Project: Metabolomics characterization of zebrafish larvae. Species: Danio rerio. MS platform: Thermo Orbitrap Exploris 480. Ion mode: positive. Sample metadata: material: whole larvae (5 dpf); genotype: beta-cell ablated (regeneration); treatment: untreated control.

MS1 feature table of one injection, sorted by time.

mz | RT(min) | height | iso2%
166.102 | 7.66 | 3.6e5 | -
189.123 | 7.66 | 2.5e5 | -
183.128 | 7.66 | 1.8e5 | -
177.087 | 7.66 | 1.7e5 | -
199.144 | 7.66 | 1.7e5 | -
125.000 | 7.66 | 1.3e5 | -
218.114 | 7.66 | 1.0e5 | -
261.102 | 7.66 | 9.3e4 | -
294.145 | 7.66 | 8.7e4 | -
270.110 | 7.66 | 7.7e4 | -
180.103 | 7.66 | 7.7e4 | -
366.145 | 7.66 | 7.7e4 | -
122.097 | 7.66 | 7.5e4 | -
155.154 | 7.66 | 6.5e4 | -
520.158 | 7.67 | 4.1e5 | 9
305.134 | 7.67 | 1.4e5 | -
115.087 | 7.67 | 1.2e5 | -
316.163 | 7.67 | 8.4e4 | -
507.133 | 7.67 | 8.3e4 | -
176.128 | 7.69 | 2.8e5 | -
519.155 | 7.69 | 1.1e5 | -
377.167 | 7.69 | 9.2e4 | -
366.213 | 7.69 | 8.4e4 | -
484.116 | 7.69 | 7.3e4 | -
441.176 | 7.70 | 3.9e5 | -
275.081 | 7.70 | 2.8e5 | -
410.221 | 7.70 | 2.2e5 | -
153.090 | 7.70 | 1.9e5 | -
654.073 | 7.70 | 1.8e5 | -
304.161 | 7.70 | 1.7e5 | -
152.081 | 7.70 | 1.4e5 | -
288.096 | 7.70 | 1.3e5 | -
198.124 | 7.70 | 9.4e4 | -
229.067 | 7.70 | 9.4e4 | -
171.076 | 7.70 | 9.2e4 | -
425.266 | 7.70 | 8.8e4 | -
146.092 | 7.70 | 7.2e4 | -
439.117 | 7.70 | 7.2e4 | -
148.074 | 7.71 | 6.8e5 | -
169.058 | 7.71 | 6.4e5 | -
440.120 | 7.71 | 3.8e5 | -
76.076 | 7.71 | 3.1e5 | -
185.032 | 7.71 | 2.6e5 | -
242.115 | 7.71 | 2.5e5 | -
375.224 | 7.71 | 2.3e5 | -
264.119 | 7.71 | 2.3e5 | -
89.055 | 7.71 | 1.9e5 | -
226.050 | 7.71 | 1.8e5 | -
222.077 | 7.71 | 1.7e5 | -
362.133 | 7.71 | 1.5e5 | -
135.060 | 7.71 | 1.2e5 | -
325.092 | 7.71 | 1.0e5 | -
331.093 | 7.71 | 1.0e5 | -
315.115 | 7.71 | 9.2e4 | -
131.047 | 7.71 | 8.8e4 | -
369.213 | 7.71 | 8.7e4 | -
148.043 | 7.71 | 8.7e4 | -
200.197 | 7.71 | 8.1e4 | -
254.019 | 7.71 | 7.8e4 | -
176.069 | 7.71 | 6.9e4 | -
332.156 | 7.71 | 6.7e4 | -
409.218 | 7.71 | 6.6e4 | -
206.055 | 7.72 | 6.9e5 | -
198.052 | 7.72 | 2.0e5 | -
185.071 | 7.72 | 1.9e5 | -
238.045 | 7.72 | 1.7e5 | -
399.129 | 7.72 | 1.3e5 | -
293.146 | 7.72 | 1.1e5 | -
86.096 | 7.72 | 1.1e5 | -
84.081 | 7.72 | 1.0e5 | -
412.155 | 7.72 | 7.0e4 | -
300.195 | 7.72 | 6.7e4 | -
107.078 | 7.72 | 6.7e4 | -
193.155 | 7.72 | 6.6e4 | -
222.029 | 7.73 | 5.3e5 | -
385.129 | 7.73 | 3.1e5 | -
262.051 | 7.73 | 1.7e5 | -
341.128 | 7.73 | 1.6e5 | -
276.155 | 7.73 | 1.3e5 | -
304.032 | 7.73 | 8.2e4 | -
204.098 | 7.73 | 7.9e4 | -
132.077 | 7.74 | 6.2e5 | -
213.124 | 7.74 | 4.0e5 | -
256.150 | 7.74 | 2.4e5 | -
82.053 | 7.74 | 1.3e5 | -
130.043 | 7.74 | 9.1e4 | -
196.073 | 7.74 | 7.9e4 | -
361.183 | 7.75 | 2.8e5 | -
88.039 | 7.75 | 2.6e5 | -
258.145 | 7.75 | 1.4e5 | -
322.187 | 7.75 | 6.3e4 | -
432.122 | 7.78 | 3.5e5 | -
87.055 | 7.78 | 2.6e5 | -
87.092 | 7.78 | 2.1e5 | -
259.085 | 7.78 | 1.8e5 | -
110.057 | 7.78 | 1.6e5 | -
418.230 | 7.78 | 1.1e5 | -
377.203 | 7.78 | 1.0e5 | -
83.060 | 7.78 | 9.4e4 | -
111.092 | 7.78 | 7.9e4 | -
120.102 | 7.78 | 6.8e4 | -
163.098 | 7.78 | 6.3e4 | -
139.068 | 7.79 | 5.4e5 | -
389.215 | 7.79 | 1.8e5 | -
267.070 | 7.79 | 1.8e5 | -
102.091 | 7.79 | 1.6e5 | -
163.071 | 7.79 | 1.2e5 | -
384.150 | 7.79 | 8.2e4 | -
371.113 | 7.79 | 7.2e4 | -
202.073 | 7.79 | 6.4e4 | -
333.177 | 7.80 | 2.4e5 | -
277.109 | 7.80 | 1.9e5 | -
185.114 | 7.80 | 1.6e5 | -
167.090 | 7.80 | 6.6e4 | -
116.034 | 7.80 | 6.4e4 | -
114.066 | 7.81 | 5.8e5 | -
344.134 | 7.81 | 5.2e5 | -
87.055 | 7.81 | 2.8e5 | -
192.123 | 7.81 | 2.7e5 | -
441.155 | 7.81 | 2.1e5 | -
260.102 | 7.81 | 1.5e5 | -
285.176 | 7.81 | 1.4e5 | -
241.131 | 7.81 | 1.1e5 | -
391.194 | 7.81 | 6.7e4 | -
242.135 | 7.82 | 6.3e5 | -
168.077 | 7.82 | 3.6e5 | -
173.092 | 7.82 | 1.5e5 | -
386.113 | 7.82 | 1.4e5 | -
227.114 | 7.82 | 9.8e4 | -
190.082 | 7.83 | 9.8e4 | -
88.076 | 7.84 | 6.3e5 | -
264.119 | 7.86 | 4.5e5 | -
363.188 | 7.86 | 1.7e5 | -
253.130 | 7.86 | 1.3e5 | -
282.156 | 7.86 | 1.2e5 | -
99.075 | 7.87 | 8.3e4 | -
246.206 | 7.88 | 1.1e5 | -
136.062 | 7.89 | 1.5e5 | -
101.017 | 7.89 | 7.0e4 | -
174.087 | 7.89 | 6.9e4 | -
266.124 | 7.90 | 3.4e5 | -
360.150 | 7.90 | 2.9e5 | -
365.106 | 7.90 | 2.0e5 | -
343.124 | 7.90 | 1.6e5 | -
310.176 | 7.90 | 1.2e5 | -
381.080 | 7.90 | 9.7e4 | -
286.140 | 7.90 | 8.6e4 | -
305.027 | 7.90 | 7.5e4 | -
248.113 | 7.90 | 7.1e4 | -
460.240 | 7.90 | 6.8e4 | -
229.118 | 7.92 | 6.8e5 | -
303.031 | 7.92 | 1.9e5 | -
149.018 | 7.92 | 8.3e4 | -
446.187 | 7.92 | 7.3e4 | -
148.026 | 7.93 | 7.2e4 | -
216.134 | 7.93 | 6.9e4 | -
359.193 | 7.94 | 3.6e5 | -
364.703 | 7.94 | 2.1e5 | -
393.250 | 7.94 | 1.1e5 | -
367.066 | 7.94 | 1.1e5 | -
252.109 | 7.94 | 1.1e5 | -
320.184 | 7.95 | 4.1e5 | -
408.232 | 7.95 | 1.6e5 | -
280.128 | 7.95 | 1.3e5 | -
319.180 | 7.95 | 7.6e4 | -
304.162 | 7.96 | 4.5e5 | -
339.176 | 7.96 | 3.2e5 | -
351.176 | 7.96 | 1.3e5 | -
371.187 | 7.96 | 1.2e5 | -
294.181 | 7.96 | 1.1e5 | -
338.145 | 7.96 | 8.3e4 | -
387.199 | 7.96 | 7.4e4 | -
112.051 | 7.96 | 6.9e4 | -
280.139 | 7.97 | 1.3e5 | -
122.081 | 7.97 | 8.9e4 | -
393.120 | 7.97 | 7.5e4 | -
87.092 | 7.99 | 2.0e5 | -
377.146 | 7.99 | 1.2e5 | -
290.184 | 8.00 | 4.9e5 | -
340.198 | 8.00 | 1.5e5 | -
289.180 | 8.00 | 8.3e4 | -
305.165 | 8.00 | 6.8e4 | -
110.071 | 8.01 | 5.7e5 | -
111.055 | 8.01 | 3.8e5 | -
170.092 | 8.01 | 2.8e5 | -
165.088 | 8.01 | 1.2e5 | -
108.056 | 8.02 | 1.8e5 | -
275.164 | 8.03 | 7.3e4 | -
99.055 | 8.05 | 2.0e5 | -
305.229 | 8.05 | 1.2e5 | -
284.122 | 8.05 | 7.5e4 | -
272.018 | 8.06 | 2.3e5 | 40
157.074 | 8.06 | 1.6e5 | -
239.070 | 8.06 | 6.7e4 | -
229.058 | 8.06 | 6.4e4 | -
104.102 | 8.07 | 1.1e5 | -
295.150 | 8.08 | 6.9e4 | -
340.140 | 8.08 | 6.6e4 | -
104.102 | 8.09 | 1.6e5 | -
268.104 | 8.09 | 1.5e5 | -
385.726 | 8.11 | 1.3e5 | -
260.197 | 8.12 | 5.0e5 | -
241.130 | 8.12 | 3.8e5 | -
230.158 | 8.12 | 1.7e5 | -
105.104 | 8.12 | 9.5e4 | -
156.069 | 8.12 | 9.2e4 | -
114.066 | 8.13 | 5.2e5 | -
156.070 | 8.13 | 1.1e5 | -
276.192 | 8.13 | 1.1e5 | -
129.102 | 8.13 | 8.5e4 | -
540.264 | 8.14 | 1.8e5 | -
105.104 | 8.15 | 1.0e5 | -
104.111 | 8.18 | 1.9e5 | -
148.133 | 8.18 | 1.9e5 | -
261.156 | 8.18 | 9.3e4 | -
446.187 | 8.18 | 7.3e4 | -
81.045 | 8.20 | 6.2e5 | -
104.110 | 8.20 | 2.8e5 | -
104.113 | 8.20 | 1.4e5 | -
278.995 | 8.20 | 1.1e5 | -
104.114 | 8.20 | 7.3e4 | -
246.108 | 8.21 | 6.6e5 | -
116.107 | 8.21 | 4.3e5 | -
269.093 | 8.21 | 3.9e5 | -
239.150 | 8.21 | 3.6e5 | -
249.107 | 8.21 | 1.7e5 | -
245.105 | 8.21 | 1.4e5 | -
237.090 | 8.21 | 1.3e5 | -
261.031 | 8.21 | 1.2e5 | -
268.090 | 8.21 | 9.1e4 | -
135.088 | 8.21 | 7.6e4 | -
285.067 | 8.21 | 7.0e4 | -
245.057 | 8.22 | 5.7e5 | 4
222.102 | 8.22 | 5.2e5 | -
198.114 | 8.22 | 1.8e5 | -
199.123 | 8.22 | 1.3e5 | -
182.110 | 8.22 | 1.1e5 | -
238.076 | 8.22 | 1.0e5 | -
267.039 | 8.22 | 7.9e4 | -
276.167 | 8.22 | 7.6e4 | -
248.160 | 8.24 | 8.7e4 | -
263.106 | 8.24 | 7.4e4 | -
182.097 | 8.24 | 7.0e4 | -
244.084 | 8.24 | 6.8e4 | -
221.099 | 8.24 | 6.7e4 | -
114.066 | 8.25 | 5.3e5 | -
116.107 | 8.25 | 5.2e5 | -
74.060 | 8.25 | 2.5e5 | -
242.642 | 8.25 | 1.5e5 | -
484.277 | 8.25 | 9.3e4 | -
290.210 | 8.27 | 8.3e4 | -
178.059 | 8.32 | 1.9e5 | -
262.151 | 8.33 | 3.4e5 | -
90.091 | 8.33 | 1.7e5 | -
82.053 | 8.33 | 8.8e4 | -
428.262 | 8.34 | 1.3e5 | -
234.145 | 8.36 | 1.1e5 | -
708.337 | 8.36 | 1.0e5 | -
103.087 | 8.38 | 1.9e5 | -
246.206 | 8.38 | 7.2e4 | -
194.118 | 8.39 | 8.5e4 | -
142.948 | 8.40 | 8.6e4 | -
275.172 | 8.40 | 7.7e4 | -
81.045 | 8.43 | 4.6e5 | -
177.135 | 8.43 | 1.2e5 | -
246.181 | 8.44 | 1.5e5 | -
114.066 | 8.45 | 4.7e5 | -
262.907 | 8.45 | 7.1e4 | -
176.164 | 8.49 | 7.9e4 | -
276.167 | 8.50 | 2.8e5 | -
81.045 | 8.52 | 4.7e5 | -
122.081 | 8.56 | 1.4e5 | -
246.156 | 8.58 | 3.2e5 | -
242.208 | 8.58 | 2.7e5 | -
100.063 | 8.58 | 1.8e5 | -
110.071 | 8.58 | 1.5e5 | -
128.118 | 8.58 | 9.5e4 | -
114.066 | 8.59 | 5.4e5 | -
164.128 | 8.60 | 3.5e5 | -
248.160 | 8.63 | 1.5e5 | -
87.092 | 8.64 | 3.0e5 | -
104.992 | 8.64 | 1.5e5 | -
262.151 | 8.64 | 1.1e5 | -
232.140 | 8.65 | 1.2e5 | -
186.995 | 8.66 | 6.8e4 | -
81.045 | 8.67 | 4.3e5 | -
289.162 | 8.67 | 7.7e4 | -
218.150 | 8.69 | 7.2e4 | -
268.999 | 8.69 | 6.7e4 | -
139.138 | 8.70 | 6.7e4 | -
121.109 | 8.71 | 5.4e5 | -
87.092 | 8.75 | 3.2e5 | -
103.087 | 8.75 | 2.7e5 | -
104.107 | 8.75 | 2.7e5 | -
117.102 | 8.75 | 2.4e5 | 6
74.060 | 8.75 | 2.0e5 | -
137.125 | 8.75 | 1.8e5 | -
161.114 | 8.75 | 1.6e5 | -
138.135 | 8.75 | 1.4e5 | -
244.166 | 8.75 | 9.7e4 | -
77.091 | 8.75 | 8.1e4 | -
234.145 | 8.75 | 6.3e4 | -
117.102 | 8.81 | 2.9e5 | -
100.076 | 8.81 | 1.5e5 | -
118.086 | 8.94 | 4.6e5 | -
130.097 | 8.94 | 1.4e5 | -
106.086 | 8.94 | 9.1e4 | -
87.092 | 8.99 | 2.9e5 | -
103.087 | 8.99 | 2.4e5 | -
200.197 | 8.99 | 1.9e5 | -
119.082 | 8.99 | 8.9e4 | -
75.055 | 8.99 | 7.9e4 | -
246.156 | 9.00 | 2.2e5 | -
218.150 | 9.00 | 1.1e5 | -
192.123 | 9.00 | 9.0e4 | -
158.922 | 9.00 | 8.0e4 | -
196.878 | 9.03 | 1.1e5 | -
202.969 | 9.03 | 1.1e5 | -
78.956 | 9.03 | 8.9e4 | -
122.925 | 9.04 | 6.5e5 | -
160.901 | 9.04 | 4.9e5 | -
156.042 | 9.04 | 4.9e5 | -
162.899 | 9.04 | 7.5e4 | -
174.896 | 9.05 | 5.4e5 | -
300.946 | 9.05 | 1.1e5 | -
194.033 | 9.05 | 1.1e5 | -
176.894 | 9.05 | 9.2e4 | -
250.808 | 9.05 | 8.6e4 | -
330.819 | 9.05 | 7.7e4 | -
119.925 | 9.06 | 5.3e5 | -
356.855 | 9.06 | 1.1e5 | -
109.917 | 9.07 | 2.8e5 | -
178.109 | 9.10 | 1.2e5 | -
111.079 | 9.10 | 1.0e5 | -
177.967 | 9.10 | 9.1e4 | -
117.066 | 9.10 | 7.1e4 | -
167.946 | 9.10 | 6.4e4 | -
180.096 | 9.10 | 6.3e4 | -
124.923 | 9.11 | 5.0e5 | -
318.918 | 9.11 | 5.0e5 | -
231.989 | 9.11 | 2.4e5 | -
402.880 | 9.11 | 9.5e4 | -
694.810 | 9.11 | 7.2e4 | -
532.825 | 9.12 | 7.3e4 | -
81.045 | 9.13 | 4.4e5 | -
332.873 | 9.13 | 3.2e5 | -
697.780 | 9.13 | 1.7e5 | -
128.904 | 9.13 | 1.5e5 | -
234.942 | 9.13 | 7.8e4 | -
332.936 | 9.13 | 7.1e4 | -
666.761 | 9.14 | 5.2e5 | -
470.807 | 9.14 | 5.1e5 | -
668.761 | 9.14 | 3.0e5 | -
766.738 | 9.14 | 2.9e5 | -
486.838 | 9.14 | 2.8e5 | -
807.264 | 9.14 | 6.5e4 | -
131.904 | 9.15 | 1.3e5 | -
121.923 | 9.18 | 4.5e5 | -
140.936 | 9.18 | 4.4e5 | -
79.990 | 9.18 | 3.4e5 | -
96.925 | 9.18 | 2.1e5 | -
322.874 | 9.19 | 4.3e5 | -
402.840 | 9.19 | 3.8e5 | -
206.886 | 9.19 | 2.6e5 | -
420.852 | 9.19 | 2.6e5 | -
432.852 | 9.19 | 1.8e5 | -
111.915 | 9.19 | 1.5e5 | -
224.898 | 9.19 | 1.3e5 | -
221.897 | 9.19 | 9.4e4 | -
112.896 | 9.19 | 7.8e4 | -
317.877 | 9.19 | 7.0e4 | -
616.809 | 9.20 | 6.2e5 | -
598.795 | 9.20 | 5.8e5 | -
500.817 | 9.20 | 5.7e5 | -
302.905 | 9.20 | 5.7e5 | -
826.777 | 9.20 | 5.4e5 | -
862.716 | 9.20 | 5.2e5 | -
568.784 | 9.20 | 5.2e5 | -
472.805 | 9.20 | 5.0e5 | -
696.776 | 9.20 | 5.0e5 | 48
518.829 | 9.20 | 4.9e5 | -
708.829 | 9.20 | 4.1e5 | -
306.861 | 9.20 | 3.8e5 | -
794.750 | 9.20 | 3.8e5 | 59
864.714 | 9.20 | 3.7e5 | -
315.879 | 9.20 | 3.4e5 | -
609.810 | 9.20 | 3.2e5 | -
584.816 | 9.20 | 3.2e5 | -
276.868 | 9.20 | 3.2e5 | -
714.784 | 9.20 | 3.1e5 | -
600.793 | 9.20 | 3.1e5 | -
278.943 | 9.20 | 3.0e5 | -
358.814 | 9.20 | 2.9e5 | -
502.815 | 9.20 | 2.8e5 | -
310.829 | 9.20 | 2.7e5 | -
652.744 | 9.20 | 2.7e5 | -
570.780 | 9.20 | 2.6e5 | -
695.782 | 9.20 | 2.5e5 | -
596.836 | 9.20 | 2.5e5 | -
498.858 | 9.20 | 2.5e5 | -
